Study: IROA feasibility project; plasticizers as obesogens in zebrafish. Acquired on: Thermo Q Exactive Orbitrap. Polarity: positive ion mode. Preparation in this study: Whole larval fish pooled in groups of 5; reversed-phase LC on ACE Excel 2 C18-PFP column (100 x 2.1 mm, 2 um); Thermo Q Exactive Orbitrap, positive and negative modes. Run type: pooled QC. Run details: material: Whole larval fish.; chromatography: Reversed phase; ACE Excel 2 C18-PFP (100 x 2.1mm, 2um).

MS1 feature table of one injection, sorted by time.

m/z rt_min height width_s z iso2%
89.507 8.95 2.1e5 2 - -
73.532 8.95 7.2e4 1 - -
90.507 8.95 6.5e4 4 - -
195.174 8.95 5.7e4 2 1 -
82.019 8.95 3.7e4 10 - -
253.177 8.96 1.6e5 2 1 -
177.164 8.96 5.5e4 2 - -
213.185 8.96 3.8e4 2 - -
82.022 8.96 2.1e5 3 - -
331.208 8.96 1.2e5 5 - -
326.253 8.96 4.5e4 4 - -
309.226 8.96 1.4e5 5 1 -
365.119 8.97 8.9e4 2 1 -
70.514 8.97 5.3e4 18 - -
73.532 8.98 7.5e4 3 - -
285.130 8.98 3.5e4 3 - -
89.507 8.99 2.0e5 2 - -
129.127 8.99 1.5e5 6 1 -
90.549 8.99 1.0e5 3 - -
83.517 8.99 8.5e4 3 - -
70.514 8.99 5.8e4 17 - -
83.536 9.01 8.8e4 2 - -
83.037 9.02 6.7e4 7 - -
363.237 9.02 6.3e4 4 1 -
77.999 9.02 4.9e4 12 - -
221.609 9.02 1.1e5 2 - -
345.227 9.02 9.8e4 2 - -
201.096 9.03 4.1e4 3 - -
73.532 9.03 8.9e4 3 - -
102.062 9.03 7.6e4 3 - -
90.507 9.04 6.5e4 2 - -
207.158 9.04 3.2e5 3 1 -
229.141 9.04 2.0e5 3 - -
224.185 9.04 1.3e5 3 1 -
94.521 9.04 5.9e4 113 - -
89.507 9.05 2.1e5 4 - -
153.054 9.05 1.7e5 10 1 -
82.022 9.06 2.3e5 2 - -
83.517 9.06 7.7e4 3 - -
380.264 9.07 4.8e4 2 1 -
73.029 9.07 1.5e5 3 - -
83.536 9.07 8.7e4 5 - -
208.039 9.07 8.2e4 141 - -
262.989 9.07 4.2e4 2 - -
150.022 9.08 1.0e5 2 2 -
177.127 9.08 7.1e4 3 1 -
138.514 9.08 4.1e4 3 - -
82.022 9.09 2.2e5 2 - -
83.517 9.09 1.0e5 4 - -
102.061 9.09 1.1e5 5 - -
73.532 9.10 7.0e4 2 - -
90.504 9.10 1.0e5 8 - -
102.006 9.11 8.8e4 2 - -
363.237 9.11 4.5e4 2 1 -
90.549 9.12 1.0e5 2 - -
90.507 9.12 8.4e4 7 - -
90.501 9.12 4.1e4 2 - -
83.037 9.13 7.0e4 4 - -
89.507 9.14 2.1e5 2 - -
77.999 9.14 4.4e4 3 - -
82.022 9.16 2.2e5 2 - -
91.524 9.17 1.4e5 9 - -
73.532 9.17 8.0e4 10 - -
441.244 9.17 3.7e4 5 1 -
223.130 9.17 3.4e4 7 - -
90.548 9.18 1.1e5 12 - -
269.135 9.18 6.6e4 12 1 -
177.127 9.19 1.9e5 3 1 -
83.037 9.19 7.5e4 7 - -
152.947 9.19 6.2e4 140 - -
277.054 9.20 1.4e5 2 1 -
90.506 9.20 8.8e4 5 - -
199.130 9.21 1.1e5 3 1 -
177.148 9.21 8.5e4 3 - -
83.517 9.22 8.8e4 6 - -
99.014 9.22 9.6e4 28 - -
219.137 9.22 6.5e4 2 1 -
82.022 9.23 2.3e5 3 - -
277.141 9.23 7.3e4 3 1 -
77.999 9.23 4.5e4 3 - -
143.551 9.23 2.0e5 3 - -
143.106 9.23 6.6e4 4 - -
211.094 9.23 4.3e4 3 - -
268.212 9.23 3.8e4 2 - -
125.096 9.24 2.0e5 3 1 -
134.546 9.24 5.7e4 2 - -
251.185 9.24 5.0e4 2 - -
268.085 9.24 4.7e4 2 - -
153.091 9.24 4.6e4 3 - -
90.507 9.24 7.6e4 5 - -
98.014 9.27 9.7e4 254 - -
83.517 9.27 8.5e4 2 - -
186.019 9.27 7.5e4 141 - -
113.017 9.27 5.5e4 216 - -
82.019 9.28 4.1e4 10 - -
92.024 9.28 3.7e4 9 - -
102.006 9.28 9.6e4 6 - -
70.514 9.29 5.1e4 3 - -
83.037 9.29 5.7e4 4 - -
89.507 9.31 2.1e5 8 - -
73.532 9.31 7.5e4 3 - -
82.022 9.32 2.2e5 5 - -
83.517 9.32 9.2e4 2 - -
83.037 9.33 7.1e4 5 - -
73.532 9.34 7.5e4 3 - -
205.059 9.35 9.4e4 2 - -
111.537 9.35 9.8e4 221 - -
83.517 9.35 7.3e4 2 - -
155.047 9.35 4.4e4 3 - -
135.554 9.36 6.0e4 4 - -
70.514 9.36 5.2e4 26 - -
222.170 9.36 1.1e5 3 1 -
73.065 9.37 2.5e5 4 1 -
236.185 9.37 2.4e5 3 1 -
144.559 9.37 1.2e5 3 - -
156.067 9.37 1.2e5 3 2 -
102.007 9.37 9.2e4 2 - -
241.068 9.37 6.8e4 2 - -
159.065 9.37 5.8e4 2 - -
236.113 9.37 4.3e4 2 - -
82.022 9.37 2.1e5 3 - -
255.943 9.38 4.3e4 130 - -
201.112 9.39 8.7e4 4 1 -
256.168 9.39 5.2e4 2 1 -
90.549 9.39 1.0e5 7 - -
89.507 9.40 2.1e5 5 - -
83.536 9.40 8.7e4 12 - -
73.532 9.40 7.4e4 2 - -
251.162 9.41 2.2e5 2 1 -
211.169 9.42 6.8e4 3 1 -
73.532 9.42 7.4e4 2 - -
130.522 9.42 6.3e4 114 - -
91.524 9.43 1.2e5 14 - -
83.536 9.43 8.6e4 3 - -
102.062 9.43 1.1e5 11 - -
77.999 9.43 5.6e4 49 - -
109.022 9.44 1.0e5 45 - -
89.507 9.44 2.1e5 6 - -
83.517 9.44 9.1e4 3 - -
97.991 9.45 1.7e5 219 - -
148.060 9.45 3.6e4 5 - -
73.532 9.46 7.8e4 1 - -
83.536 9.47 7.3e4 2 - -
99.014 9.47 8.2e4 4 - -
90.507 9.47 8.1e4 11 - -
73.532 9.47 7.6e4 2 - -
83.517 9.47 8.1e4 3 - -
389.251 9.48 7.2e4 5 1 -
367.269 9.48 6.6e4 5 1 -
155.059 9.48 4.3e4 5 2 -
345.226 9.48 8.6e4 2 1 -
384.295 9.48 8.1e4 5 - -
242.117 9.48 4.1e4 2 - -
212.604 9.48 3.5e4 4 - -
102.006 9.49 1.0e5 11 - -
90.503 9.49 9.8e4 10 - -
239.125 9.49 6.4e4 4 1 -
82.022 9.50 2.4e5 13 - -
327.217 9.50 5.9e4 3 1 -
184.115 9.51 9.1e4 4 - -
73.532 9.51 8.0e4 4 - -
83.536 9.51 8.0e4 5 - -
83.037 9.52 6.0e4 3 - -
91.528 9.53 3.7e4 14 - -
112.520 9.53 3.5e4 8 - -
83.517 9.54 9.1e4 4 - -
141.091 9.54 7.8e4 9 - -
90.507 9.54 6.9e4 2 - -
214.122 9.54 5.2e4 3 - -
89.507 9.55 2.2e5 3 - -
109.022 9.56 1.1e5 33 - -
90.550 9.58 8.1e4 3 - -
83.517 9.58 7.6e4 2 - -
130.159 9.59 5.3e4 3 - -
89.507 9.60 2.1e5 2 - -
174.185 9.61 1.4e5 2 1 -
240.193 9.61 1.1e5 2 1 -
123.080 9.62 3.9e4 11 - -
205.083 9.63 3.6e4 4 - -
82.022 9.64 2.1e5 2 - -
99.014 9.65 6.9e4 2 - -
345.227 9.65 4.3e4 3 1 -
90.549 9.65 9.9e4 12 - -
111.519 9.66 3.9e4 45 - -
161.096 9.66 9.9e4 3 1 -
90.505 9.67 9.1e4 5 - -
73.532 9.67 7.1e4 2 - -
155.106 9.67 1.2e5 19 - -
83.536 9.67 7.0e4 5 - -
184.123 9.67 5.3e4 43 - -
128.107 9.67 5.2e4 3 - -
89.507 9.68 2.0e5 4 - -
143.143 9.68 5.0e4 3 - -
102.007 9.68 1.1e5 4 - -
104.532 9.69 4.7e4 124 - -
82.022 9.70 2.3e5 3 - -
133.123 9.70 4.0e4 2 - -
151.133 9.70 5.0e4 2 - -
295.151 9.70 3.6e4 3 - -
214.122 9.70 6.0e4 4 - -
